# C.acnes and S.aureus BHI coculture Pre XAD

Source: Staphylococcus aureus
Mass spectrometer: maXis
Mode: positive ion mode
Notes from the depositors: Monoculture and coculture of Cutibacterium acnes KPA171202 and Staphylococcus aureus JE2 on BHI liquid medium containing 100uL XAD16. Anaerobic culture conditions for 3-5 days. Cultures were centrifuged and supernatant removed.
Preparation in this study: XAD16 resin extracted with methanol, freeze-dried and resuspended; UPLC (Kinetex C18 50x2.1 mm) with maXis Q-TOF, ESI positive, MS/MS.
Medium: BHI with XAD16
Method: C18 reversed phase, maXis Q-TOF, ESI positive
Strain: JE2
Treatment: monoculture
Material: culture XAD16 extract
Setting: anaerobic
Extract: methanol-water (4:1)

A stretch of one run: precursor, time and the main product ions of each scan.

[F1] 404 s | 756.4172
133.087 518
176.037 999
177.111 420
201.123 471
229.120 400
247.077 646
264.099 348
344.180 759
375.131 344
490.160 932

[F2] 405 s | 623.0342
133.086 144
393.969 173
413.974 149
415.972 134
455.985 144
475.991 223
477.988 373
540.004 976
558.015 363
623.031 999

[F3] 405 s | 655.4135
124.081 161
129.091 146
133.085 999
147.101 248
173.111 131
177.111 827
191.127 262
235.152 117
244.127 174
245.112 147

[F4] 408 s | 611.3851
102.068 145
131.089 129
133.088 999
146.098 140
173.098 172
175.115 129
177.113 717
191.129 279
199.097 146
221.139 208

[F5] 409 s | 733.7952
102.068 148
131.089 132
133.085 999
147.102 196
173.116 174
177.111 804
191.127 232
221.135 195
235.154 143
279.182 124

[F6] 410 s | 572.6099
133.087 999
147.102 247
173.117 172
177.112 684
186.124 568
191.127 254
201.125 215
284.123 392
397.206 227
398.210 180

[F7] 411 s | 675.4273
102.062 151
131.083 177
133.088 816
147.106 228
173.098 193
175.107 136
177.108 504
191.130 300
235.155 149
673.362 999

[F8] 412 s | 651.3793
124.082 45
129.090 43
133.086 309
147.077 202
177.112 146
191.126 51
227.099 46
244.126 999
245.131 143
309.178 227

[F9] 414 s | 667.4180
131.090 192
133.085 999
146.092 210
147.100 226
173.102 277
177.112 692
191.128 281
199.094 135
221.139 176
244.129 354

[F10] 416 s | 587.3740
102.070 129
124.082 125
131.090 145
133.087 999
146.095 188
147.103 252
173.117 142
177.113 709
191.128 283
221.138 169

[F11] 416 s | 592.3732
124.081 126
131.089 198
133.086 999
146.094 173
147.100 253
173.101 123
177.112 759
191.128 248
199.095 126
221.139 132

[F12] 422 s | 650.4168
131.093 263
133.090 934
147.099 258
153.100 304
173.114 270
177.109 999
191.128 354
221.136 302
229.153 402
244.128 250

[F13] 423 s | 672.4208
102.072 215
131.090 269
133.089 999
147.103 290
173.107 221
177.116 812
187.115 180
191.133 393
221.145 240
235.163 178

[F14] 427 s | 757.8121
131.091 174
133.092 999
147.102 330
173.099 182
173.123 182
176.044 196
177.111 593
191.132 249
221.138 275
229.151 183

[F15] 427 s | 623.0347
133.085 137
393.968 240
413.973 151
415.968 148
455.984 186
475.989 228
477.984 380
540.002 999
558.012 332
623.028 993

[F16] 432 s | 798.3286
129.095 27
133.088 88
147.104 30
173.103 42
177.108 71
180.106 28
459.191 143
460.190 28
574.225 31
798.335 999

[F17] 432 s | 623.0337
133.086 189
393.972 247
413.979 139
415.975 137
455.989 168
475.996 190
477.992 379
540.009 950
558.018 329
623.035 999

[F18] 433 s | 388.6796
136.050 160
136.074 439
159.075 185
197.125 932
198.126 115
203.099 999
204.099 105
225.119 202
340.143 111
350.130 79

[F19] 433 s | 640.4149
133.083 999
147.099 283
153.099 246
175.095 195
177.109 747
191.125 313
235.152 200
263.135 199
360.188 963
361.194 243

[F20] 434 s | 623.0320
133.085 158
393.969 167
413.975 134
415.971 143
455.985 183
475.993 178
477.988 379
540.005 910
558.016 318
623.030 999

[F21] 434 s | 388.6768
136.075 661
159.077 184
185.090 149
187.070 63
197.128 999
198.131 76
203.102 952
203.141 98
225.123 142
383.197 79

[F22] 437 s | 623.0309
133.086 145
393.972 174
413.978 138
415.972 128
455.990 218
475.994 201
477.992 415
540.006 999
558.017 332
623.033 977

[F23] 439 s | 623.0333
133.086 131
393.971 198
413.977 150
415.974 155
455.989 198
475.994 231
477.990 391
540.007 999
558.018 353
623.032 952

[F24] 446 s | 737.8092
101.061 131
129.093 201
133.087 999
147.104 262
177.112 551
191.128 393
205.144 113
215.135 128
221.138 189
235.154 209

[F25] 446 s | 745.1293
129.092 231
133.086 999
147.102 154
172.110 178
173.116 162
177.113 651
191.128 264
229.155 249
235.155 190
244.124 158

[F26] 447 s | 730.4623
102.071 178
129.089 168
133.087 999
147.102 324
165.103 165
173.114 171
177.111 667
180.108 171
191.131 302
235.152 289

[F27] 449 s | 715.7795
131.088 224
133.086 984
147.103 451
153.105 184
177.113 999
180.106 212
182.124 184
191.128 371
205.147 230
221.138 223

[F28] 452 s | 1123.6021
295.164 682
344.182 784
392.217 619
472.240 340
511.291 398
539.288 999
540.292 337
583.323 434
652.370 765
653.370 377

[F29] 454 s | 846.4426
119.085 746
120.088 66
135.080 327
147.066 52
281.137 255
282.139 37
415.210 664
416.214 140
437.191 999
438.199 38

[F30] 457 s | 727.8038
129.089 186
133.086 999
147.101 531
173.112 219
177.111 616
191.129 270
211.142 181
229.156 373
235.150 225
437.193 744

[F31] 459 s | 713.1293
103.073 200
133.086 999
147.100 486
177.112 566
191.131 260
221.135 268
229.152 188
235.154 323
279.183 223
437.194 221

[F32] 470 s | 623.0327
331.953 117
393.970 223
413.976 134
415.972 135
455.988 189
475.993 279
477.990 396
540.006 999
558.016 325
623.031 941

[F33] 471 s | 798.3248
129.089 106
133.084 128
158.091 87
177.116 118
230.111 117
244.127 122
459.180 378
528.202 105
574.212 192
798.332 999

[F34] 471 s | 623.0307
393.972 199
413.977 149
415.972 154
455.986 190
475.993 204
477.989 413
540.005 889
541.010 115
558.016 330
623.031 999

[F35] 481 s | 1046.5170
229.153 58
245.115 64
296.174 31
341.184 32
395.175 32
461.248 39
530.244 35
583.332 45
842.319 35
1046.518 999

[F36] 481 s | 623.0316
393.971 180
413.977 132
415.971 133
455.986 203
475.993 188
477.988 361
540.006 999
541.007 112
558.016 313
623.031 883

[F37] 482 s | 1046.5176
244.125 65
245.118 60
246.128 46
261.103 46
314.177 65
530.251 60
653.304 52
828.433 57
843.280 43
1046.513 999

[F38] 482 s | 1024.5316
245.112 596
295.165 746
314.187 332
392.217 836
511.287 337
539.288 999
540.288 454
583.320 570
584.324 301
652.368 628

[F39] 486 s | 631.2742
147.076 89
183.090 209
184.074 204
229.097 999
229.157 96
230.099 249
241.082 180
258.106 187
276.119 88
304.065 78

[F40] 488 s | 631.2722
147.079 91
183.097 100
184.077 381
188.072 117
229.097 999
230.100 97
258.110 290
276.122 135
328.158 83
356.155 94

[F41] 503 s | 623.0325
331.952 152
393.970 146
413.979 130
415.971 128
455.984 185
475.990 186
477.990 347
540.005 999
558.019 322
623.030 774

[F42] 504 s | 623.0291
351.961 123
393.973 257
413.978 149
415.972 161
455.987 169
475.992 228
477.989 370
540.008 999
558.017 315
623.033 785

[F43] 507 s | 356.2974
119.051 271
149.067 99
182.117 789
183.105 115
183.127 144
196.136 144
200.128 999
201.135 127
224.125 134
312.252 208

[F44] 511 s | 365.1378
105.011 48
105.038 41
134.098 48
184.093 32
190.151 38
193.008 31
227.076 39
243.099 75
255.082 48
365.136 999

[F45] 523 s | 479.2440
123.125 167
140.996 96
141.028 142
263.130 999
264.132 124
310.131 629
385.239 512
386.240 118
432.242 214
434.223 80

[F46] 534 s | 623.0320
393.975 234
413.980 148
415.972 123
455.986 167
475.998 173
477.996 354
540.008 999
541.010 123
558.019 312
623.034 753

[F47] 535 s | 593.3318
132.081 48
203.114 52
220.160 77
225.036 48
266.114 70
279.071 51
310.311 90
396.393 77
479.286 46
593.332 999

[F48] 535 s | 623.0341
331.956 141
393.974 225
413.977 128
415.973 139
455.981 197
475.981 184
477.991 342
540.008 882
558.015 352
623.032 999

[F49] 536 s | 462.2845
181.122 461
208.132 652
226.143 185
233.150 140
290.134 211
350.152 273
402.268 291
403.268 303
418.196 146
462.287 999

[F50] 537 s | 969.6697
233.183 41
245.113 31
337.163 37
398.178 36
398.237 34
439.296 39
484.265 32
606.710 34
967.671 33
969.668 999

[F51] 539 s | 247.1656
98.095 41
107.062 138
120.081 47
124.085 999
148.085 195
153.069 47
158.061 59
165.117 77
181.094 45
206.101 42

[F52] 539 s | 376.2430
136.109 140
178.089 40
182.121 70
204.097 59
245.067 40
264.119 201
277.230 39
278.225 40
316.224 115
376.245 999

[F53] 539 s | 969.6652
118.094 53
173.096 56
199.119 53
230.150 52
269.114 53
361.193 53
370.337 58
599.343 50
967.653 77
969.661 999

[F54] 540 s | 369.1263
165.072 358
166.078 674
167.087 88
179.089 105
181.104 140
243.061 173
256.123 121
261.071 513
279.077 215
369.130 999

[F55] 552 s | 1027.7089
118.098 49
229.156 62
233.176 68
373.173 55
587.558 39
629.310 38
827.417 81
1025.555 53
1025.691 84
1027.707 999

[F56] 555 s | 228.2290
115.052 58
124.083 76
148.085 112
155.054 46
167.075 42
183.090 999
184.094 125
189.102 68
189.118 73
228.231 709

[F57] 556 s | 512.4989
102.090 83
255.230 57
256.262 999
257.264 139
283.258 816
284.265 104
383.134 108
389.234 66
505.330 68
512.504 301

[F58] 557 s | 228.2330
102.089 51
107.056 85
130.122 100
148.085 176
149.077 87
156.101 53
182.076 87
183.089 999
184.081 117
188.065 58

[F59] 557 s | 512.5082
228.239 76
255.238 69
256.263 999
257.273 174
274.277 62
283.211 63
283.261 989
284.262 186
383.135 70
512.503 354

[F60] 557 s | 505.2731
123.117 110
124.109 244
136.050 999
137.051 49
138.045 210
139.128 52
162.056 77
162.081 53
169.145 46
189.143 45
